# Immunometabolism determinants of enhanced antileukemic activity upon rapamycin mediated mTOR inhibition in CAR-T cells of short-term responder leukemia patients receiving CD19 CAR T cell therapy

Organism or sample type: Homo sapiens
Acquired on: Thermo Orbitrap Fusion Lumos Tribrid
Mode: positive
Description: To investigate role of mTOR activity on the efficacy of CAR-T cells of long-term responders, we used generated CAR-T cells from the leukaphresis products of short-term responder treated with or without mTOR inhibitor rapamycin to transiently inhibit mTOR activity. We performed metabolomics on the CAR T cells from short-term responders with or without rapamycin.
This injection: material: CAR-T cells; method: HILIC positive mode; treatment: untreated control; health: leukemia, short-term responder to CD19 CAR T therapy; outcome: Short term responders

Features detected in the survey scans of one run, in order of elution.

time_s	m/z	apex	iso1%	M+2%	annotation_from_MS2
3	338.342	8.3e6	-	-	C22H44NO+
3	239.106	7.6e6	7	-	4-(2-Hydroxyethyl)-1-piperazineethanesulfonic acid, C8H18N2O4S [M+H]+
4	647.458	1.6e6	48	11
5	124.087	1.8e6	-	-
6	125.107	2.6e6	-	-	C7H13N2+
8	146.980	9.9e6	-	-
8	124.087	1.9e6	-	-
9	199.001	2.3e6	-	-
9	140.002	1.5e6	5	-
10	181.029	1.5e6	7	-
11	83.060	1.8e6	-	-
14	125.107	2.9e6	-	-	C7H13N2+
18	144.982	4.0e7	-	-
18	146.980	1.8e7	-	-
20	125.107	3.1e6	-	-	C7H13N2+
20	124.087	2.1e6	-	-
20	83.060	2.1e6	-	-
25	125.107	2.9e6	-	-	C7H13N2+
26	124.087	2.2e6	-	-
37	229.004	2.1e6	-	-
42	83.060	2.0e6	-	-
44	146.980	2.3e7	-	-
44	103.955	1.5e6	-	-
44	74.096	2.0e6	-	-
45	252.020	1.1e7	-	-
45	125.107	3.1e6	-	-	C7H13N2+
45	288.254	2.4e6	-	-	Lauryl diethanolamide, C16H33NO3 [M+H]+
46	124.087	2.3e6	-	-
46	130.159	1.4e6	-	-
46	122.096	4.8e6	-	-	C8H12N+
47	210.993	3.7e6	-	-
48	83.060	2.0e6	-	-
49	125.107	2.9e6	-	-	C7H13N2+
52	136.062	4.7e6	-	-	Adenine, C5H5N5 [M+H]+
55	130.159	1.5e6	-	-
57	144.982	5.7e7	4	46
57	475.297	1.9e6	34	6
58	102.128	1.7e7	-	-	C6H16N+
58	663.453	6.3e6	46	13
58	83.060	2.0e6	-	-
58	680.480	1.8e6	42	17
59	536.165	2.5e7	45	29
59	610.184	2.5e6	-	-
59	611.185	1.8e6	-	-
59	621.310	1.7e6	45	-	C33H51O7P2+
59	503.107	1.4e6	48	34
60	103.955	1.6e6	-	-
60	637.305	1.6e8	34	8
60	654.332	1.0e8	37	9
60	581.243	5.0e6	34	-
60	70.811	4.6e6	-	-
60	72.703	3.0e6	-	-
60	70.813	2.1e6	-	-
60	72.705	1.5e6	-	-
60	70.923	1.5e6	-	-
61	122.096	4.8e6	-	-	C8H12N+
62	531.274	3.2e6	36	-
63	399.251	1.3e8	21	3	C18H39O7P [M+H]+
63	299.162	4.8e6	12	-
63	700.373	4.7e6	38	8
63	267.172	3.7e6	15	-
63	695.358	2.4e6	45	15
63	125.107	2.3e6	-	-	C7H13N2+
63	457.304	2.2e6	19	-
63	115.075	1.8e6	-	-
64	683.347	1.1e7	38	9
64	525.180	4.0e6	23	-
64	386.209	3.1e6	21	-
64	369.351	3.0e6	35	-
64	210.993	2.9e6	-	-
64	542.206	2.7e6	31	-
64	98.984	2.1e6	-	-
64	673.281	1.8e6	58	50
64	690.457	1.5e6	41	-
64	706.452	1.5e6	57	-
64	630.618	1.5e6	36	-
64	648.629	1.4e6	39	-
64	369.182	3.3e6	26	-
64	313.120	2.1e6	-	-
65	226.180	1.0e7	11	-	C13H24NO2+
65	338.342	9.6e6	25	3
65	228.196	9.0e6	13	-	C13H26NO2+
65	477.180	7.7e6	25	-
65	520.508	6.2e6	33	8	Cer 34:1;O2, C34H67NO3 [M+H-H2O]+
65	209.154	5.0e6	16	-	C13H21O2+
65	244.191	4.4e6	17	-	C13H26NO3+
65	494.207	3.8e6	23	-
65	538.519	3.4e6	39	-
65	198.185	2.1e6	12	-
65	208.170	2.1e6	13	-
65	173.133	2.0e6	-	-
65	191.143	1.8e6	14	-
65	95.086	1.7e6	-	-
65	439.339	1.5e6	-	-
65	458.420	1.9e7	31	5	C27H56NO4+
65	399.347	3.8e6	24	53
65	434.384	2.7e6	31	-
65	325.310	2.6e6	22	-
65	671.358	2.1e6	27	-
65	91.054	1.7e6	-	-
66	485.290	1.0e7	31	6	C29H41O6+
66	502.316	8.6e6	28	8	C29H44NO6+
66	381.297	2.8e6	26	-
66	417.357	2.0e6	23	-
66	380.337	1.7e6	20	-
66	359.316	3.7e7	21	3	MG 18:0, C21H42O4 [M+H]+
66	341.305	3.5e7	22	3	C21H41O3+
66	376.342	2.5e7	21	3	C21H46NO4+
66	430.389	9.6e6	27	4	C25H52NO4+
66	528.275	1.6e6	47	-
67	257.057	3.7e6	10	-
67	267.268	3.5e6	25	-	C18H35O+
67	352.321	2.7e6	26	-
67	274.084	2.5e6	12	-
68	416.352	4.7e6	-	-	C27H46NO2+
68	91.054	2.8e6	-	-
68	424.363	2.7e6	24	-
68	313.274	2.4e6	22	-
68	331.284	2.2e6	19	-
68	422.311	1.6e6	19	-
68	383.316	1.5e6	29	-
68	628.184	2.3e6	26	-
68	336.326	1.6e6	24	-
69	355.284	6.6e7	23	3	C21H39O4+
69	390.321	2.0e7	22	3
69	373.295	1.5e7	23	3	C21H41O5+
69	73.065	3.3e6	-	-
69	299.258	3.1e6	24	-	C18H35O3+
69	253.253	1.9e6	-	-
69	496.421	1.5e6	36	-
69	281.248	1.5e6	-	-
69	395.277	5.5e6	22	-
69	343.188	4.4e6	17	-	C14H32O7P+
69	224.186	4.2e6	10	-	C10H26NO4+
69	468.389	3.8e6	34	-
69	131.107	3.3e6	-	-
69	124.087	2.0e6	-	-
69	397.201	1.8e6	23	-
69	107.086	1.7e6	-	-
70	415.212	1.6e8	26	4
70	432.238	4.4e7	26	4
70	207.159	2.9e7	10	-	C10H23O4+
70	119.086	1.7e7	10	-
70	281.138	7.8e6	18	-	C15H21O5+
70	437.193	7.5e6	25	-
70	135.080	4.9e6	9	-	C9H11O+
70	122.096	4.2e6	13	-	C8H12N+
70	91.054	3.5e6	8	-
70	327.253	2.9e6	23	-
70	295.118	1.9e6	17	-
70	229.141	1.7e6	-	-
70	540.447	1.4e6	29	-
70	240.181	4.1e7	10	1	C10H22O5 [M+NH4]+
70	473.264	9.4e6	29	4
70	297.134	5.5e6	17	-	C15H21O6+
70	223.154	4.6e6	12	-
70	357.300	4.0e6	21	-
70	133.065	2.1e6	-	-
70	431.206	1.7e6	-	-
70	118.065	1.6e6	-	-
70	265.253	1.6e6	-	-
70	460.269	1.5e6	-	-
71	387.180	1.9e7	23	-
71	404.207	1.0e7	25	-	C22H30NO6+
71	105.070	3.7e6	-	-
71	512.415	3.6e6	27	-
71	445.233	1.5e6	-	-
71	387.193	7.3e7	20	3
71	102.128	1.8e7	-	-	C6H16N+
71	284.207	1.4e7	11	-
71	404.220	8.3e6	-	-
71	331.131	4.5e6	-	-
71	474.415	4.2e6	22	-
71	556.442	3.1e6	-	-
71	600.468	1.8e6	-	-
72	415.342	3.2e6	30	-
72	339.289	2.3e6	26	-
72	577.519	2.3e6	28	-
72	446.384	2.2e6	24	-
72	450.379	1.8e6	-	-
72	820.621	1.7e6	-	-
73	786.600	5.0e7	47	-	PC 36:2, C44H84NO8P [M+H]+
73	788.614	2.8e7	42	12	PC 36:1, C44H86NO8P [M+H]+
73	810.600	2.5e7	53	-	C44H86NNaO8P+
73	808.584	1.7e7	54	-
73	746.606	1.6e7	49	12
73	782.569	1.5e7	48	-
73	784.584	1.3e7	51	-
73	812.614	1.2e7	43	-
73	768.590	7.0e6	54	-
73	794.605	6.5e6	44	-	PC O-38:5, C46H84NO7P [M+H]+
73	814.630	6.0e6	62	22	PC 38:2, C46H88NO8P [M+H]+
73	744.590	5.3e6	51	-
73	796.620	5.3e6	45	-
73	836.614	5.1e6	60	-
73	834.600	4.9e6	51	-
73	806.569	4.1e6	51	-
73	770.604	3.5e6	46	-
73	184.073	3.5e6	-	-
73	772.621	3.2e6	55	-
73	832.584	3.0e6	58	-
73	766.574	2.9e6	57	-
73	838.629	2.9e6	44	-
73	774.636	2.7e6	39	-
73	792.590	2.4e6	55	-
73	800.615	2.1e6	42	-
73	778.573	2.1e6	49	-
73	780.553	1.5e6	45	-
73	760.585	7.8e7	46	12	PC 34:1, C42H82NO8P [M+H]+
73	758.569	1.3e7	52	-	C42H81NO8P+
73	718.575	7.5e6	45	-	PC O-32:1, C40H80NO7P [M+H]+
73	724.528	7.4e6	46	-	C41H75NO7P+
73	752.558	6.6e6	46	-
73	750.543	6.2e6	38	-	C43H77NO7P+
73	774.599	4.1e6	47	15
73	720.589	3.6e6	38	10
73	772.584	3.1e6	39	-
73	550.629	2.8e6	51	-
73	776.558	2.8e6	46	-
73	748.527	2.4e6	40	-
73	754.572	2.4e6	45	19
73	84.509	1.9e6	-	-
73	794.567	1.9e6	53	-
73	780.588	1.6e6	41	-
73	326.378	1.5e6	-	-
74	732.554	1.7e7	43	-
74	768.553	5.4e6	57	-
74	720.553	2.1e6	43	-
74	716.558	1.9e6	38	-
74	792.552	1.8e6	41	-
74	796.583	1.5e6	56	-
74	734.569	1.3e7	41	11
74	692.559	3.5e6	41	-	PC O-30:0, C38H78NO7P [M+H]+
74	130.159	2.3e6	-	-
74	766.537	2.2e6	47	-
74	702.543	1.8e6	43	-
74	690.543	1.4e6	54	-
75	102.128	9.6e6	-	-	C6H16N+
75	706.538	8.6e6	43	11	C38H76NO8P [M+H]+
75	746.569	6.2e6	43	25
75	744.553	3.7e6	49	-
75	718.538	2.2e6	52	-
75	770.566	1.8e6	43	-
75	75.044	8.9e6	4	-
75	74.096	2.6e6	-	-
76	384.384	1.8e6	28	-
77	136.062	3.0e6	11	-	C5H6N5+
77	332.331	2.5e6	25	-	C23H42N+
77	83.060	2.1e6	-	-
77	114.091	1.7e6	-	-	C6H12NO+
77	400.379	2.2e6	29	-	C24H50NO3+
78	372.347	1.6e6	24	-
78	813.684	6.4e6	53	-	SM 42:2;O2, C47H93N2O6P [M+H]+
78	130.159	3.2e6	-	-
78	195.123	1.7e6	10	-
79	202.217	3.4e6	-	-
79	256.300	1.4e6	21	-
79	705.590	7.1e6	44	11	SM 34:0;O2, C39H81N2O6P [M+H]+
80	74.096	3.7e6	-	-
80	181.026	2.0e6	7	-
81	136.062	4.9e6	-	-	Adenine, C5H5N5 [M+H]+
81	186.222	3.3e6	13	-	C12H28N+
81	114.091	2.0e6	-	-	C6H12NO+
81	703.575	1.3e7	45	-
83	125.107	5.5e6	-	-	C7H13N2+
83	124.087	2.9e6	8	-	C6H10N3+
83	83.060	2.7e6	-	-
84	144.982	5.8e7	4	44
84	103.955	1.6e6	-	-
86	102.128	2.0e7	6	-	C6H16N+
86	114.091	1.7e6	-	-	C6H12NO+
89	125.107	2.7e6	-	-	C7H13N2+
91	79.021	4.7e6	-	-
91	124.087	2.8e6	-	-	C6H10N3+
93	121.966	1.6e6	-	-
95	114.091	1.5e6	-	-	C6H12NO+
95	288.254	2.8e6	22	-	Lauryl diethanolamide, C16H33NO3 [M+H]+
96	122.096	8.7e6	8	-	C8H12N+
100	74.096	2.4e6	-	-
101	121.966	1.5e6	-	-
104	124.087	2.4e6	-	-	C6H10N3+
105	79.021	1.6e7	2	4
108	79.021	1.5e7	-	-
108	130.159	2.0e6	-	-
111	125.107	4.1e6	9	-	C7H13N2+
111	226.180	2.9e6	12	-	C13H24NO2+
111	244.191	2.1e6	15	-	C13H26NO3+
112	102.128	2.6e7	-	-	C6H16N+
113	252.020	1.0e7	-	-
113	123.055	8.1e7	7	-	Nicotinamide, C6H6N2O [M+H]+
117	124.087	2.4e6	-	-	C6H10N3+
122	125.107	3.3e6	-	-	C7H13N2+
122	122.096	4.8e6	-	-	C8H12N+
126	124.087	2.4e6	-	-	C6H10N3+
130	121.966	1.5e6	-	-
134	229.004	2.0e6	-	-
136	103.131	1.9e6	-	-
136	124.087	2.2e6	-	-
137	125.107	3.2e6	-	-	C7H13N2+
140	136.062	3.5e6	-	-	C5H6N5+
141	103.131	2.0e6	-	-
143	124.087	2.1e6	-	-
144	103.131	2.3e6	-	-
148	136.062	3.5e6	-	-	C5H6N5+
152	192.159	1.3e7	9	-	Triisopropanolamine, C9H21NO3 [M+H]+
152	136.062	3.3e6	-	-
152	103.131	2.4e6	-	-
154	124.087	7.5e6	-	-
162	170.081	8.9e6	9	-	pyridoxine, C8H11NO3 [M+H]+
166	103.131	2.5e6	-	-
167	121.966	1.4e6	-	-
168	208.154	2.4e6	11	5	C9H22NO4+
169	124.087	2.1e6	-	-
170	136.062	3.1e6	-	-	C5H6N5+
172	103.131	2.6e6	-	-
174	338.342	4.0e6	-	-	FA 22:1 amide, C22H43NO [M+H]+
177	103.131	2.8e6	-	-
177	125.107	3.1e6	-	-	C7H13N2+
180	103.131	2.9e6	-	-
182	103.131	2.4e6	-	-
184	130.159	2.8e6	-	-
184	121.966	1.5e6	-	-
186	124.087	2.4e6	-	-
192	210.993	3.7e6	-	-
193	83.060	2.1e6	-	-
195	124.087	2.2e6	-	-
198	103.131	3.0e6	-	-
198	136.062	2.4e6	-	-	C5H6N5+
199	124.087	2.2e6	-	-
205	102.128	4.2e7	-	-	C6H16N+
207	136.062	2.5e6	-	-	Adenine, C5H5N5 [M+H]+
209	124.087	2.4e6	-	-
210	121.966	1.4e6	-	-
211	102.128	4.6e7	7	-	C6H16N+
211	125.107	3.2e6	-	-	C7H13N2+
214	103.131	3.1e6	-	-
215	124.087	2.3e6	-	-
225	760.584	2.4e6	47	-	PC 34:1, C42H82NO8P [M+H]+
228	124.087	2.2e6	-	-
231	124.087	2.3e6	-	-
233	136.062	2.0e6	-	-	C5H6N5+
238	121.966	1.5e6	-	-
242	103.131	3.0e6	-	-
242	136.062	1.9e6	-	-
245	136.062	1.8e6	-	-	C5H6N5+
246	74.096	7.0e6	-	-
254	103.955	1.4e6	-	-
257	121.966	1.4e6	-	-
258	136.062	1.6e6	-	-	C5H6N5+
259	74.096	8.0e6	-	-
259	86.060	2.0e6	-	-	C4H8NO+
259	130.159	1.8e6	-	-
261	103.131	2.7e6	-	-
262	124.087	2.2e6	-	-
263	86.060	2.1e6	-	-	C4H8NO+
266	103.131	3.1e6	-	-
268	124.087	2.4e6	-	-
268	130.159	1.5e6	-	-
271	74.096	8.0e6	-	-
272	86.060	2.5e6	-	-	C4H8NO+
272	74.096	9.3e6	-	-
272	127.087	1.7e6	-	-
273	102.128	4.5e7	-	-	C6H16N+
277	130.159	1.6e6	-	-
281	74.096	9.4e6	-	-
282	103.131	3.3e6	-	-
282	127.087	1.5e6	-	-
282	124.087	2.2e6	-	-
284	86.060	2.6e6	-	-	C4H8NO+
286	130.159	1.8e6	-	-
287	74.096	9.6e6	-	-
289	74.096	1.0e7	-	-
289	86.060	2.7e6	-	-	C4H8NO+
289	124.087	2.2e6	-	-
290	122.096	4.6e6	-	-	C8H12N+
298	102.128	4.8e7	-	-	C6H16N+
300	74.096	1.1e7	5	-
301	103.131	3.2e6	-	-
301	74.096	1.1e7	5	-
301	834.600	1.4e6	-	-	PC 40:6, C48H84NO8P [M+H]+
302	124.087	2.0e6	-	-
306	74.096	1.2e7	-	-
306	114.066	1.2e7	-	-
306	124.087	2.1e6	-	-
307	810.600	5.9e6	52	-	PC 38:4, C46H84NO8P [M+H]+
307	808.585	4.1e6	-	-
308	130.159	2.0e6	-	-
309	125.107	3.0e6	-	-	C7H13N2+
310	809.588	2.3e6	-	-
311	102.128	5.8e7	-	-	C6H16N+
313	102.128	5.7e7	-	-	C6H16N+
314	121.966	1.5e6	-	-
315	103.131	4.0e6	-	-
315	768.590	1.9e6	52	-	PC O-36:4, C44H82NO7P [M+H]+
317	124.087	2.1e6	-	-
318	114.066	2.0e7	5	-
318	752.558	2.8e6	46	-
318	812.614	2.5e6	-	-	PC 38:3, C46H86NO8P [M+H]+
318	783.572	2.2e6	-	-
318	814.630	1.9e6	-	-	PC 38:2, C46H88NO8P [M+H]+
